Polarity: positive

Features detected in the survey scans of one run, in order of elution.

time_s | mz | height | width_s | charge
1095 | 398.752 | 9.1e0 | 6 | -
1096 | 310.874 | 2.3e1 | 4 | -
1096 | 139.989 | 2.3e1 | 5 | -
1096 | 305.867 | 2.2e1 | 4 | -
1096 | 410.757 | 1.3e1 | 4 | -
1096 | 100.507 | 1.2e1 | 2 | -
1096 | 118.947 | 1.0e1 | 6 | -
1096 | 386.841 | 1.3e1 | 3 | -
1096 | 459.752 | 1.1e1 | 4 | -
1096 | 137.963 | 6.6e0 | 5 | -
1097 | 193.927 | 7.0e1 | 9 | -
1098 | 114.965 | 3.5e1 | 4 | -
1099 | 139.026 | 9.2e0 | 7 | -
1099 | 311.846 | 8.1e0 | 8 | -
1099 | 153.954 | 1.6e1 | 3 | -
1099 | 554.695 | 3.0e0 | 4 | -
1100 | 172.978 | 5.1e0 | 3 | -
1100 | 193.923 | 5.1e1 | 4 | -
1100 | 139.974 | 4.9e1 | 5 | -
1101 | 163.949 | 1.2e1 | 4 | -
1102 | 149.956 | 1.2e1 | 4 | -
1102 | 398.762 | 5.1e0 | 3 | -
1103 | 117.942 | 2.3e1 | 4 | -
1103 | 184.990 | 8.1e0 | 5 | -
1103 | 176.979 | 6.1e0 | 5 | -
1104 | 334.871 | 1.4e1 | 3 | -
1104 | 146.995 | 6.3e0 | 4 | -
1105 | 135.949 | 1.4e1 | 8 | -
1105 | 105.959 | 1.5e1 | 2 | -
1105 | 146.933 | 9.1e0 | 6 | -
1106 | 258.891 | 6.0e1 | 6 | -
1106 | 112.948 | 1.1e1 | 3 | -
1106 | 114.073 | 8.6e0 | 4 | -
1106 | 380.779 | 3.0e0 | 3 | -
1106 | 338.852 | 3.0e1 | 5 | -
1106 | 114.965 | 2.6e1 | 6 | -
1106 | 112.969 | 1.0e1 | 2 | -
1106 | 242.884 | 8.1e0 | 3 | -
1107 | 363.806 | 1.9e1 | 4 | -
1107 | 163.942 | 1.8e1 | 4 | -
1107 | 163.104 | 6.1e0 | 4 | -
1107 | 100.510 | 3.3e0 | 6 | -
1108 | 217.864 | 6.1e0 | 4 | -
1109 | 238.947 | 5.1e0 | 5 | -
1109 | 304.875 | 4.1e0 | 4 | -
1109 | 116.952 | 3.2e0 | 6 | -
1109 | 112.019 | 3.0e0 | 3 | -
1110 | 112.960 | 1.4e1 | 4 | -
1110 | 100.932 | 9.1e0 | 4 | -
1111 | 210.933 | 1.2e1 | 4 | -
1111 | 107.071 | 4.4e0 | 2 | -
1111 | 111.030 | 1.2e1 | 4 | -
1112 | 149.947 | 9.5e0 | 4 | -
1112 | 315.810 | 5.1e0 | 3 | -
1112 | 532.672 | 3.0e0 | 4 | -
1112 | 270.876 | 3.0e0 | 3 | -
1112 | 246.866 | 3.6e1 | 3 | -
1112 | 115.962 | 1.5e1 | 6 | -
1112 | 131.931 | 9.6e0 | 5 | -
1113 | 111.044 | 5.1e0 | 5 | -
1113 | 103.964 | 4.1e0 | 5 | -
1113 | 147.959 | 4.1e0 | 4 | -
1113 | 521.766 | 2.0e0 | 5 | -
1113 | 310.856 | 1.0e1 | 3 | -
1113 | 387.864 | 3.0e0 | 3 | -
1114 | 129.970 | 3.0e0 | 5 | -
1114 | 139.971 | 2.8e1 | 3 | -
1115 | 144.942 | 5.1e0 | 5 | -
1116 | 128.956 | 5.5e1 | 15 | -
1116 | 130.968 | 5.4e1 | 5 | -
1116 | 118.946 | 4.8e1 | 12 | -
1116 | 145.934 | 3.4e1 | 6 | -
1116 | 191.946 | 4.1e0 | 6 | -
1117 | 466.703 | 2.0e0 | 3 | -
1117 | 129.935 | 3.8e0 | 5 | -
1118 | 114.073 | 8.1e0 | 6 | -
1118 | 143.958 | 2.4e1 | 5 | -
1119 | 143.964 | 2.9e1 | 5 | -
1119 | 131.933 | 7.1e0 | 4 | -
1119 | 147.942 | 3.0e0 | 5 | -
1119 | 117.935 | 3.2e1 | 11 | -
1120 | 235.868 | 9.4e0 | 5 | -
1120 | 437.716 | 3.0e0 | 5 | -
1120 | 446.766 | 3.0e0 | 3 | -
1120 | 165.979 | 2.0e0 | 6 | -
1120 | 139.967 | 2.5e1 | 3 | -
1120 | 112.960 | 1.1e1 | 5 | -
1120 | 156.972 | 9.1e0 | 3 | -
1120 | 105.959 | 5.1e0 | 8 | -
1121 | 111.973 | 1.1e1 | 3 | -
1121 | 294.854 | 4.1e0 | 3 | -
1121 | 119.952 | 3.0e0 | 4 | -
1122 | 151.955 | 5.1e0 | 8 | -
1122 | 525.734 | 3.0e0 | 7 | -
1122 | 186.969 | 2.2e1 | 5 | -
1122 | 385.828 | 3.0e0 | 3 | -
1122 | 281.094 | 3.0e0 | 4 | -
1123 | 146.945 | 1.8e1 | 8 | -
1123 | 107.955 | 2.1e1 | 7 | -
1123 | 408.800 | 1.3e1 | 3 | -
1124 | 139.030 | 1.2e1 | 3 | -
1124 | 253.828 | 5.1e0 | 4 | -
1124 | 156.960 | 4.1e0 | 5 | -
1126 | 115.965 | 1.1e1 | 3 | -
1126 | 131.976 | 5.1e0 | 5 | -
1126 | 118.944 | 5.1e1 | 15 | -
1126 | 130.968 | 4.6e1 | 9 | -
1126 | 135.950 | 3.5e1 | 10 | -
1126 | 102.095 | 3.3e0 | 4 | -
1126 | 133.944 | 3.0e0 | 3 | -
1127 | 263.874 | 1.5e1 | 5 | -
1127 | 101.965 | 4.5e0 | 4 | -
1127 | 138.982 | 4.1e0 | 3 | -
1127 | 128.956 | 4.6e1 | 10 | -
1127 | 129.953 | 4.1e0 | 5 | -
1128 | 143.966 | 2.7e1 | 4 | -
1128 | 182.969 | 1.4e1 | 4 | -
1128 | 114.077 | 1.0e1 | 5 | -
1128 | 136.952 | 4.1e0 | 3 | -
1128 | 274.890 | 2.0e0 | 7 | -
1128 | 137.964 | 3.0e0 | 2 | -
1129 | 142.966 | 2.2e1 | 4 | -
1130 | 117.937 | 3.5e1 | 7 | -
1130 | 259.890 | 8.1e0 | 4 | -
1130 | 144.989 | 3.0e0 | 5 | -
1131 | 179.094 | 3.0e0 | 5 | -
1131 | 270.892 | 2.1e0 | 5 | -
1132 | 114.970 | 1.2e1 | 5 | -
1132 | 182.972 | 1.1e1 | 8 | -
1132 | 255.854 | 3.0e0 | 6 | -
1133 | 146.947 | 1.9e1 | 6 | -
1133 | 116.954 | 8.2e0 | 7 | -
1133 | 365.818 | 5.1e0 | 5 | -
1133 | 144.989 | 3.0e0 | 5 | -
1134 | 103.960 | 3.0e0 | 4 | -
1134 | 195.921 | 1.1e1 | 8 | -
1134 | 105.965 | 4.1e0 | 6 | -
1135 | 130.974 | 3.5e1 | 10 | -
1135 | 129.050 | 4.1e0 | 3 | -
1135 | 234.863 | 3.0e0 | 3 | -
1136 | 158.010 | 3.0e0 | 3 | -
1137 | 113.969 | 6.4e1 | 5 | -
1137 | 116.943 | 5.1e0 | 5 | -
1138 | 107.954 | 2.6e1 | 11 | -
1138 | 208.944 | 3.0e0 | 4 | -
1138 | 131.979 | 6.1e0 | 5 | -
1139 | 149.046 | 7.1e0 | 6 | -
1139 | 263.868 | 1.4e1 | 3 | -
1140 | 217.868 | 5.1e0 | 4 | -
1140 | 124.960 | 4.1e0 | 2 | -
1140 | 284.909 | 2.0e0 | 5 | -
1140 | 146.944 | 2.5e1 | 3 | -
1142 | 163.097 | 1.3e1 | 7 | -
1142 | 163.944 | 2.4e1 | 3 | -
1143 | 135.949 | 3.3e1 | 7 | -
1143 | 114.985 | 6.1e0 | 5 | -
1143 | 155.008 | 4.1e0 | 5 | -
1143 | 375.814 | 2.0e0 | 5 | -
1143 | 130.969 | 3.2e1 | 10 | -
1143 | 156.976 | 4.1e0 | 6 | -
1143 | 138.977 | 3.0e0 | 5 | -
1143 | 161.001 | 2.0e0 | 4 | -
1144 | 159.976 | 1.4e1 | 7 | -
1145 | 186.963 | 2.6e1 | 6 | -
1145 | 109.035 | 2.0e0 | 4 | -
1145 | 195.910 | 9.4e0 | 5 | -
1145 | 171.147 | 6.1e0 | 5 | -
1146 | 117.938 | 3.9e1 | 16 | -
1148 | 414.767 | 8.1e0 | 4 | -
1148 | 221.062 | 3.0e0 | 4 | -
1148 | 149.949 | 1.0e1 | 4 | -
1148 | 100.919 | 6.0e0 | 4 | -
1148 | 138.972 | 3.0e0 | 4 | -
1149 | 101.961 | 6.1e0 | 6 | -
1149 | 117.933 | 2.5e1 | 4 | -
1149 | 107.952 | 2.2e1 | 4 | -
1149 | 105.937 | 7.9e0 | 4 | -
1150 | 118.943 | 4.5e1 | 6 | -
1150 | 135.947 | 3.7e1 | 6 | -
1150 | 115.962 | 7.4e0 | 6 | -
1150 | 116.956 | 3.0e0 | 5 | -
1150 | 105.973 | 4.1e0 | 5 | -
1151 | 158.967 | 6.2e1 | 11 | -
1151 | 149.043 | 1.0e1 | 5 | -
1151 | 453.800 | 8.1e0 | 6 | -
1151 | 213.930 | 4.1e0 | 5 | -
1152 | 191.932 | 2.0e0 | 3 | -
1152 | 162.971 | 2.0e0 | 6 | -
1153 | 135.952 | 4.1e1 | 8 | -
1153 | 160.983 | 3.0e0 | 3 | -
1154 | 100.934 | 1.4e1 | 3 | -
1155 | 163.945 | 2.0e1 | 4 | -
1156 | 142.971 | 1.3e1 | 6 | -
1156 | 267.037 | 2.0e0 | 5 | -
1157 | 114.971 | 7.2e0 | 4 | -
1157 | 116.957 | 4.1e0 | 4 | -
1158 | 158.967 | 6.3e1 | 9 | -
1159 | 118.944 | 4.2e1 | 15 | -
1159 | 135.948 | 3.1e1 | 4 | -
1159 | 143.961 | 2.6e1 | 7 | -
1159 | 107.952 | 2.2e1 | 6 | -
1159 | 115.966 | 6.1e0 | 4 | -
1159 | 131.929 | 4.1e0 | 4 | -
1159 | 114.067 | 7.1e0 | 2 | -
1159 | 128.023 | 3.0e0 | 6 | -
1160 | 101.962 | 3.0e0 | 4 | -
1160 | 101.936 | 3.0e0 | 5 | -
1160 | 116.946 | 3.0e0 | 3 | -
1161 | 145.928 | 3.0e1 | 7 | -
1161 | 117.942 | 3.7e1 | 9 | -
1161 | 139.959 | 1.0e1 | 3 | -
1161 | 116.946 | 3.0e0 | 3 | -
1162 | 149.970 | 5.1e0 | 4 | -
1162 | 124.966 | 4.1e0 | 3 | -
1163 | 113.964 | 4.6e1 | 6 | -
1164 | 143.964 | 2.5e1 | 6 | -
1164 | 149.054 | 6.1e0 | 5 | -
1164 | 184.981 | 6.7e0 | 3 | -
1164 | 105.953 | 6.1e0 | 5 | -
1165 | 130.973 | 2.8e1 | 5 | -
1165 | 107.071 | 3.0e0 | 4 | -
1165 | 133.952 | 4.1e0 | 2 | -
1166 | 102.089 | 6.1e0 | 4 | -
